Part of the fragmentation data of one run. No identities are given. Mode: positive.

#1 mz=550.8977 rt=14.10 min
strong (>30%): 294.2504
medium (5-30%): 282.3393 295.2547 296.2684 300.2685 532.4501
weak (<5%): 297.2966 299.2086

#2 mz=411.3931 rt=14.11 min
strong (>30%): 269.1128 285.1406 287.1390 393.2267
medium (5-30%): 135.1096 147.0428 172.9556 187.0752 190.0880 191.0383 211.0889 231.0631 240.9908 245.0420 249.1501 251.1168 270.2181 283.1396 286.1116 288.1725 309.1516 313.2601 323.1570 327.1706 341.3099 353.2378 365.2748 394.3347

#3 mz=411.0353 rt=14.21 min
strong (>30%): 285.1331
medium (5-30%): 137.1282 147.0416 159.0884 189.0947 203.0620 217.1179 229.1273 231.1190 257.1731 267.0585 283.1621 284.2095 286.1546 297.1423 321.1272 325.1832 339.1600 340.1858 341.2504 391.3113 393.2643
weak (<5%): 133.0569 185.1131 227.1067 269.1445 287.2591 307.1240

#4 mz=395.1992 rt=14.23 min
strong (>30%): 269.1804 293.2437 311.1954 375.2892 377.2764
medium (5-30%): 134.0979 145.1001 209.0978 215.1061 223.0552 229.1301 241.1302 251.1368 253.2231 267.1292 268.1428 283.1349 297.1599 305.1838 307.1826 309.1594 323.1450 325.1807 335.1846 337.2178 365.2765 376.3183 378.3250

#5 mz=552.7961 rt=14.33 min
strong (>30%): 296.2811
medium (5-30%): 282.2812 297.2480 300.2820 534.5302
weak (<5%): 301.2094 535.5280

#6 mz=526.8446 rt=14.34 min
strong (>30%): 270.2369
medium (5-30%): 271.2762 282.2057 300.2938 508.5644
weak (<5%): 300.0169 301.2123 509.5962

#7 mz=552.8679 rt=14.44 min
strong (>30%): 296.2690
medium (5-30%): 282.2636 297.3149 300.2682 534.5293

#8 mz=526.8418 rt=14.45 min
strong (>30%): 270.2707
medium (5-30%): 271.2559 282.2563 300.2676 508.5747
weak (<5%): 272.2598 283.3350 301.2939 327.1542 509.5112 510.1362

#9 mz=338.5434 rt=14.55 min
strong (>30%): 303.3050 321.2849
medium (5-30%): 121.0898 135.1229 149.1217 163.1057 205.1974 219.1848 226.2470 240.2979 254.2779 304.2801 322.3087
weak (<5%): 123.1438 125.0723 137.0515 139.0011 151.1336 153.1435 164.1469 167.0829 177.1168 184.1421 191.1196 207.2602 212.1908 247.1922 251.2359

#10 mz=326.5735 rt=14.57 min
strong (>30%): 186.2025
medium (5-30%): 172.1565 187.1918
weak (<5%): 168.1844 173.1790 184.0866 284.3183

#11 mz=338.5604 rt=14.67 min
strong (>30%): 303.2740 321.3015
medium (5-30%): 111.1269 123.1131 125.1015 135.1514 139.0776 149.1218 163.1863 184.1994 191.2290 205.1944 212.1700 221.2639 226.2219 233.2256 240.2643 265.3116 268.2393 304.2705 322.2521
weak (<5%): 109.0167 151.0707 177.1662 198.2285 207.1782 219.2234 267.1418

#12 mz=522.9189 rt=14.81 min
strong (>30%): 270.2966 298.3312
medium (5-30%): 159.0619 247.2290 261.9979 264.3207 265.2119 283.1901 296.2273 297.2703 299.2622 330.0315 339.2094 352.3736 365.1507 395.1161 399.2737 408.2263 409.2727 410.7096 417.0099 434.2718 455.4092 479.2980 489.5493 493.1749 496.3375 515.4280

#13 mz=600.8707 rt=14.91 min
strong (>30%): 582.5273 583.5327
medium (5-30%): 475.2573 564.4661 565.4944 581.4819 584.5404
weak (<5%): 282.2759 343.2416 415.1999 419.2802 476.1828 506.5504 515.3584 516.2026 531.6401 583.0798

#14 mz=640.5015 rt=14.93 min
strong (>30%): 623.4473
medium (5-30%): 221.1330 270.1471 283.1382 283.3176 360.1573 371.1722 374.2651 385.2885 527.2676 573.3457 579.4048 593.2140 621.5123 622.4530 622.7733 624.3755 638.5098
weak (<5%): 196.0432 284.3029 291.1691 341.2396 434.4282 536.4484 553.2541 581.0963 581.4221 605.6791

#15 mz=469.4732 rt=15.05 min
strong (>30%): 267.1240 270.1763 283.1479 326.6508 333.6832 338.2808 339.0995 354.9801 356.0531 358.3527 393.2548 400.2434 406.8055 411.7093 422.2405 424.2796 425.8350 433.8203 434.1523 439.7722 450.3769 451.2249 452.8066
medium (5-30%): 275.2094 326.3981 382.2182 440.2726 451.8653

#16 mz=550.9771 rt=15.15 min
strong (>30%): 298.3466
medium (5-30%): 294.2776 296.3051 299.3188
weak (<5%): 393.0780 419.2361 423.2058 425.1581 505.3539

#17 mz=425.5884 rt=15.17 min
strong (>30%): 407.2963 408.3461
medium (5-30%): 177.1645 215.1670 216.1203 227.0662 229.2170 232.0844 233.1731 241.1932 247.0365 255.0862 259.1552 269.2675 273.1895 283.1192 284.3004 301.1774 312.1475 326.1414 365.1426 367.2443 368.3103 390.4263 396.2998 406.2207 406.9575 409.1905

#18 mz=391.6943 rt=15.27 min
strong (>30%): 173.1060 265.1231 266.1388 267.1013 321.2048
medium (5-30%): 134.0604 147.0896 148.9900 161.0665 167.0482 171.0401 195.1121 209.0179 211.0691 213.0804 223.0934 225.1477 237.0731 251.0746 268.1031 279.0312 293.1049 303.1625 307.2067 320.2318 362.2670 373.1915 374.3449

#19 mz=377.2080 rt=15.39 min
strong (>30%): 249.1250 251.1315 293.1988
medium (5-30%): 155.1096 157.1293 171.1786 183.0846 185.0545 195.0824 197.0805 199.1307 209.1043 211.1306 213.1400 223.1371 225.1768 237.1470 250.1448 252.1566 253.1384 265.1904 277.1703 279.1765 283.2048 291.1487 294.1723 297.2269 307.1859

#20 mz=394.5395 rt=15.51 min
strong (>30%): 134.1035 323.2256
medium (5-30%): 135.0959 282.2083 322.2236 324.2447
weak (<5%): 173.0488 252.1590 308.1656

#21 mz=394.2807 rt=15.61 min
strong (>30%): 134.0865 268.1591 269.1664
medium (5-30%): 199.0883 211.1174 251.1742 267.1998 270.1505 309.2429 322.2379 323.2349 335.2144 336.2128 375.3109
weak (<5%): 135.1473 157.1908 171.0443 173.0537 181.0778 195.0585 225.1682 227.1445 249.1502 252.1387 253.1504 265.1371 283.1696 291.1806

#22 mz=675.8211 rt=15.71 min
strong (>30%): 336.1528 350.1593 419.1482 463.2887 541.3262 549.2838 563.2777
medium (5-30%): 218.0203 263.1970 335.1158 337.1662 338.9318 368.1700 391.2183 405.2574 449.1228 464.1765 482.3032 495.1473 542.4225 550.1483 564.2322 585.4281 600.5228 656.4905 657.3970
weak (<5%): 308.8042 351.2357

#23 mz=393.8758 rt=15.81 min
strong (>30%): 134.1056 268.1426 269.1444
medium (5-30%): 199.1058 211.1165 249.0997 251.1678 267.1581 270.1686 282.1847 322.2125 323.2313 335.2119 375.1964
weak (<5%): 135.1387 170.9799 183.1498 197.0629 213.1105 223.2125 225.0912 227.1761 252.0278 291.1349 297.1399 309.2321 324.1668 337.2238

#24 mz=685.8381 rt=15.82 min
strong (>30%): 640.2979
medium (5-30%): 214.0531 300.8964 428.2719 431.0531 515.5494 543.3342 557.2430 633.3181 639.7720 665.3862 666.3866
weak (<5%): 250.0182 305.1781 427.3017 431.3126 541.2670 615.3660 617.3642 642.7078

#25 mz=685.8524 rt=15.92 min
strong (>30%): 527.4023 640.3290
medium (5-30%): 201.9907 209.1469 273.0841 327.9906 363.2406 411.4921 423.2093 427.2717 431.1341 446.3034 455.2734 489.2404 495.4592 497.2093 515.2777 528.3341 589.4591 616.4315 622.3342 629.3657 641.2415 649.3118 657.5544 668.3903 670.4283 679.3030

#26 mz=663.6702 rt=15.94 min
strong (>30%): 551.3048 552.3293 607.3301
medium (5-30%): 336.1189 449.2506 495.2427 496.2613 497.2819 549.2813 550.2856 608.3177
weak (<5%): 218.0604 337.1178 450.3452 553.3142

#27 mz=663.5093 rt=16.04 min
strong (>30%): 336.1445 549.2762 551.3164 552.3007 607.3430 608.3510
medium (5-30%): 337.1671 354.1749 405.2233 449.2722 450.2358 489.4220 495.3102 496.2536 550.3212
weak (<5%): 218.1133 235.9987 467.2695 551.9199 597.3049 618.5531 645.3748 661.3675

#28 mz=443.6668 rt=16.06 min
strong (>30%): 261.0900 425.2339 427.2719
medium (5-30%): 163.1250 175.0690 182.1156 189.0008 200.1051 203.1328 253.1131 262.1370 268.9919 273.1338 301.0701 306.8279 329.1926 344.2190 345.1727 379.2216 383.2234 385.2292 399.2791 400.2937 401.2577 409.2896 423.2531 424.3201 426.3302

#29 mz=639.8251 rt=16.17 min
strong (>30%): 359.2210
medium (5-30%): 196.0626 303.1110 337.1919 337.3914 354.1163 360.2282 527.3033 552.8034 553.2863 564.2720 571.3817 572.4948 593.2987 603.2764
weak (<5%): 183.1157 347.3358 382.2545 435.0531 451.5230 513.4302 529.4175 544.3368 554.2993 572.1626 580.9894 621.4288 622.4153

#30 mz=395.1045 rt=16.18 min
strong (>30%): 134.0581 269.1404 377.2638
medium (5-30%): 135.1772 211.1345 215.0834 227.0919 229.0804 237.1242 241.1279 243.1120 251.0553 253.1777 268.1426 270.1607 271.1461 279.1437 293.1764 307.1932 308.3177 311.1888 322.1774 323.2180 325.2577 337.3015 349.2042 375.2663 378.2458

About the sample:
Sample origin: Fungi
MS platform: amaZon X
Preparation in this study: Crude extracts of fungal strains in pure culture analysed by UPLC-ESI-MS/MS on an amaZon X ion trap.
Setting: root endosphere isolate
Material: crude extract of pure fungal culture
Method: UPLC-ESI-MS/MS, amaZon X
Dataset: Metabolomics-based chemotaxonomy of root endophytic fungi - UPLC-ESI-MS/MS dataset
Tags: Endophytes, Fungi
